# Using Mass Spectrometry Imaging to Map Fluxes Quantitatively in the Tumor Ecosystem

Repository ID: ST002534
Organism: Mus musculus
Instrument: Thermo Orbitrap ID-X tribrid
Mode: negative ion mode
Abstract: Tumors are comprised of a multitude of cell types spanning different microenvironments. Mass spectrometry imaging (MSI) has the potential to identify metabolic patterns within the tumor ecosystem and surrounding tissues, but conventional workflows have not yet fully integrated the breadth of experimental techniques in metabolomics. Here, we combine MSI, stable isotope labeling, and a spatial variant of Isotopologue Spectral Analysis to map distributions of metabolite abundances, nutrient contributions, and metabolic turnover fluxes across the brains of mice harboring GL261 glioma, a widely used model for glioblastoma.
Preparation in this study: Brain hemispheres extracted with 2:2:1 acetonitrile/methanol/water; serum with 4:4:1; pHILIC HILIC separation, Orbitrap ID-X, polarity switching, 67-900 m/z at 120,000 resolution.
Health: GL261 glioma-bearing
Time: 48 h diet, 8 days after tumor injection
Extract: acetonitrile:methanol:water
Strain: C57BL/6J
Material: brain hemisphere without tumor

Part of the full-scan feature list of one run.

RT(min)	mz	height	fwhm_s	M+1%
0.66	92.727	1.4e5	10	-
0.66	761.494	5.9e4	5	-
0.66	112.985	3.5e4	19	-
0.69	834.528	1.3e7	7	46
0.69	416.761	2.2e6	7	52
0.69	788.544	7.6e5	5	56
0.69	786.528	5.7e5	7	41
0.69	303.224	5.1e5	7	18
0.69	747.518	4.3e5	9	38
0.69	810.528	4.3e5	7	55
0.69	325.184	4.3e5	9	25
0.69	838.560	4.2e5	7	53
0.69	92.726	4.1e5	5	-
0.69	888.623	3.6e5	7	51
0.69	832.513	3.5e5	7	49
0.69	94.981	3.4e5	17	-
0.69	459.294	2.6e5	7	30
0.69	882.528	2.4e5	7	-
0.69	392.761	2.2e5	7	-
0.69	760.513	2.2e5	9	48
0.69	393.768	2.0e5	7	-
0.69	91.022	1.8e5	14	-
0.69	797.534	1.8e5	9	53
0.69	865.502	1.6e5	7	53
0.69	339.200	1.6e5	9	-
0.69	878.497	1.5e5	9	-
0.69	806.546	1.5e5	7	-
0.69	769.502	1.3e5	9	-
0.69	473.283	1.2e5	7	35
0.69	404.761	1.2e5	7	43
0.69	418.777	1.0e5	7	-
0.69	673.481	8.3e4	7	-
0.69	747.479	8.1e4	9	64
0.69	760.484	7.5e4	5	-
0.69	465.304	7.1e4	7	-
0.69	721.502	6.2e4	7	-
0.69	738.505	5.2e4	15	58
0.69	724.485	3.8e4	5	-
0.69	415.753	3.6e4	7	-
0.72	303.233	3.6e7	10	21
0.72	283.264	2.5e7	8	20
0.72	281.249	1.1e7	10	19
0.72	327.233	5.5e6	8	21
0.72	885.549	2.1e6	7	56
0.72	883.533	6.0e5	7	53
0.72	857.518	5.1e5	7	64
0.72	331.264	4.4e5	8	23
0.72	311.169	4.2e5	7	16
0.72	305.248	4.1e5	8	17
0.72	329.270	3.2e5	8	18
0.72	309.280	2.9e5	8	26
0.72	298.943	2.9e5	7	-
0.72	173.494	2.9e5	7	-
0.72	269.249	2.4e5	10	16
0.72	265.148	1.9e5	7	-
0.72	200.173	1.7e5	5	-
0.72	297.153	1.7e5	8	15
0.72	76.970	1.6e5	12	-
0.72	329.249	1.4e5	8	-
0.72	607.473	1.3e5	5	-
0.72	307.264	1.2e5	8	-
0.72	587.504	1.2e5	5	-
0.72	806.497	1.1e5	7	-
0.72	75.808	1.1e5	8	-
0.72	279.228	9.5e4	10	-
0.72	311.295	9.0e4	7	-
0.72	299.259	8.0e4	8	-
0.72	92.837	7.9e4	7	-
0.72	92.838	7.7e4	7	-
0.72	70.816	6.8e4	8	-
0.72	271.228	6.3e4	10	-
0.72	539.505	6.3e4	5	-
0.72	559.473	6.2e4	5	-
0.72	267.233	6.1e4	12	-
0.72	330.252	5.6e4	7	-
0.72	328.257	3.7e4	7	-
0.72	126.905	3.6e4	21	-
0.72	239.068	3.3e4	10	-
0.72	70.312	3.3e4	7	-
0.72	237.125	3.2e4	14	-
0.74	255.233	2.0e7	10	17
0.74	293.176	5.2e6	8	18
0.74	279.233	2.0e6	10	18
0.74	227.202	1.5e6	8	17
0.74	253.218	8.3e5	8	19
0.74	313.238	5.7e5	10	18
0.74	239.129	4.5e5	8	-
0.74	171.138	3.6e5	10	-
0.74	199.168	2.9e5	8	-
0.74	195.139	2.7e5	8	-
0.74	301.238	1.9e5	10	30
0.74	241.217	1.9e5	8	-
0.74	301.217	1.9e5	12	-
0.74	277.218	1.6e5	8	-
0.74	248.080	1.5e5	8	-
0.74	173.496	1.1e5	10	-
0.74	297.243	1.1e5	10	-
0.74	774.542	1.1e5	10	63
0.74	309.171	5.5e4	7	-
0.77	236.106	6.7e5	8	12
